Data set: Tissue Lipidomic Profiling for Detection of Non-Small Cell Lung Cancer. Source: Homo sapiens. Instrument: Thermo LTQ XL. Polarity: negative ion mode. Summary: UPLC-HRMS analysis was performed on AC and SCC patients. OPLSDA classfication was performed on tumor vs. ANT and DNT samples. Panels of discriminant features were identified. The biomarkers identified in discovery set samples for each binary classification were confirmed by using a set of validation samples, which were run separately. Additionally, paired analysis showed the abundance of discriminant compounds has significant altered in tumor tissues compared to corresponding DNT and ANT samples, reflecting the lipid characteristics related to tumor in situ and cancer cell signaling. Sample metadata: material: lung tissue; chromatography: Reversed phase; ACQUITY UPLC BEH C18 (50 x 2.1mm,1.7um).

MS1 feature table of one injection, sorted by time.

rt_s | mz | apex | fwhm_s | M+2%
472 | 809.577 | 6.7e4 | 7 | -
472 | 247.062 | 6.0e4 | 9 | -
473 | 194.642 | 2.0e5 | 20 | -
473 | 609.530 | 1.5e5 | 22 | -
473 | 108.019 | 1.3e5 | 8 | -
473 | 837.511 | 1.3e5 | 12 | -
473 | 858.522 | 1.1e5 | 37 | -
473 | 194.892 | 1.0e5 | 15 | -
473 | 136.862 | 9.6e4 | 38 | -
473 | 862.519 | 8.7e4 | 13 | -
473 | 173.081 | 8.5e4 | 21 | -
473 | 210.883 | 7.1e4 | 12 | -
474 | 135.019 | 1.7e5 | 84 | -
474 | 339.200 | 1.2e5 | 34 | -
474 | 205.035 | 1.2e5 | 21 | -
474 | 809.518 | 9.3e4 | 8 | -
475 | 598.498 | 1.2e5 | 16 | -
475 | 203.138 | 5.9e4 | 7 | -
475 | 218.046 | 5.7e4 | 14 | -
476 | 794.538 | 4.5e5 | 13 | -
476 | 608.526 | 2.9e5 | 22 | -
476 | 735.519 | 1.7e5 | 12 | -
476 | 823.550 | 1.5e5 | 14 | -
476 | 804.512 | 1.2e5 | 16 | -
476 | 784.513 | 5.8e4 | 14 | -
478 | 676.515 | 5.6e5 | 12 | -
478 | 799.550 | 3.2e5 | 17 | -
478 | 158.974 | 2.0e5 | 22 | -
478 | 625.517 | 1.9e5 | 10 | -
478 | 897.589 | 1.6e5 | 10 | -
478 | 182.046 | 1.2e5 | 21 | -
478 | 142.050 | 5.0e4 | 19 | -
479 | 848.604 | 1.5e5 | 23 | -
479 | 771.537 | 1.1e5 | 9 | -
479 | 757.541 | 1.0e5 | 12 | -
479 | 101.023 | 5.2e4 | 16 | -
480 | 906.607 | 2.1e5 | 15 | -
480 | 115.002 | 1.1e5 | 22 | -
480 | 201.396 | 6.0e4 | 21 | -
481 | 744.556 | 4.7e5 | 13 | -
481 | 873.572 | 3.1e5 | 16 | -
481 | 201.146 | 1.2e5 | 22 | -
482 | 800.548 | 5.0e5 | 15 | -
482 | 816.553 | 2.2e5 | 14 | -
482 | 851.561 | 1.8e5 | 24 | -
482 | 825.551 | 1.5e5 | 12 | -
482 | 932.623 | 1.4e5 | 10 | -
482 | 922.579 | 1.4e5 | 9 | -
482 | 758.537 | 1.2e5 | 9 | -
482 | 162.030 | 1.0e5 | 72 | -
482 | 325.184 | 1.0e5 | 27 | -
482 | 196.910 | 9.1e4 | 25 | -
482 | 175.061 | 8.6e4 | 44 | -
482 | 749.580 | 5.7e4 | 19 | -
483 | 728.524 | 5.7e5 | 13 | 13
483 | 875.566 | 4.4e5 | 14 | -
483 | 827.564 | 2.8e5 | 19 | -
483 | 821.565 | 1.7e5 | 28 | -
483 | 217.015 | 1.1e5 | 46 | -
483 | 195.050 | 8.1e4 | 49 | -
483 | 184.062 | 6.2e4 | 46 | -
484 | 746.538 | 4.8e5 | 7 | -
484 | 864.577 | 4.2e5 | 8 | -
484 | 796.549 | 4.0e5 | 14 | -
484 | 702.545 | 3.4e5 | 10 | -
484 | 822.566 | 1.6e5 | 14 | -
484 | 814.595 | 1.5e5 | 25 | -
484 | 775.447 | 7.7e4 | 9 | -
484 | 844.565 | 7.7e4 | 7 | -
484 | 849.606 | 6.9e4 | 20 | -
484 | 273.061 | 6.0e4 | 34 | -
486 | 132.019 | 4.6e5 | 23 | -
486 | 972.621 | 1.1e5 | 14 | -
486 | 255.233 | 1.1e5 | 49 | -
486 | 789.549 | 8.3e4 | 16 | -
486 | 101.620 | 6.3e4 | 14 | -
486 | 164.046 | 5.9e4 | 14 | -
486 | 811.570 | 5.6e4 | 42 | -
487 | 745.559 | 2.0e5 | 17 | -
487 | 101.622 | 7.7e4 | 15 | -
487 | 166.013 | 6.5e4 | 6 | -
487 | 843.592 | 5.9e4 | 9 | -
488 | 801.613 | 2.5e5 | 17 | -
488 | 101.511 | 1.2e5 | 14 | -
488 | 134.046 | 8.9e4 | 60 | -
488 | 923.582 | 6.8e4 | 9 | -
488 | 177.040 | 5.7e4 | 13 | -
488 | 220.062 | 4.8e4 | 6 | -
489 | 117.019 | 1.1e5 | 46 | -
489 | 154.040 | 1.0e5 | 44 | -
489 | 101.509 | 9.6e4 | 13 | -
489 | 828.634 | 8.5e4 | 23 | -
489 | 974.630 | 6.7e4 | 9 | -
489 | 866.586 | 6.4e4 | 9 | -
489 | 124.039 | 5.8e4 | 7 | -
489 | 949.623 | 5.3e4 | 7 | -
489 | 199.025 | 5.1e4 | 32 | -
490 | 196.062 | 1.1e5 | 30 | -
490 | 189.041 | 9.8e4 | 14 | -
490 | 208.026 | 9.1e4 | 39 | -
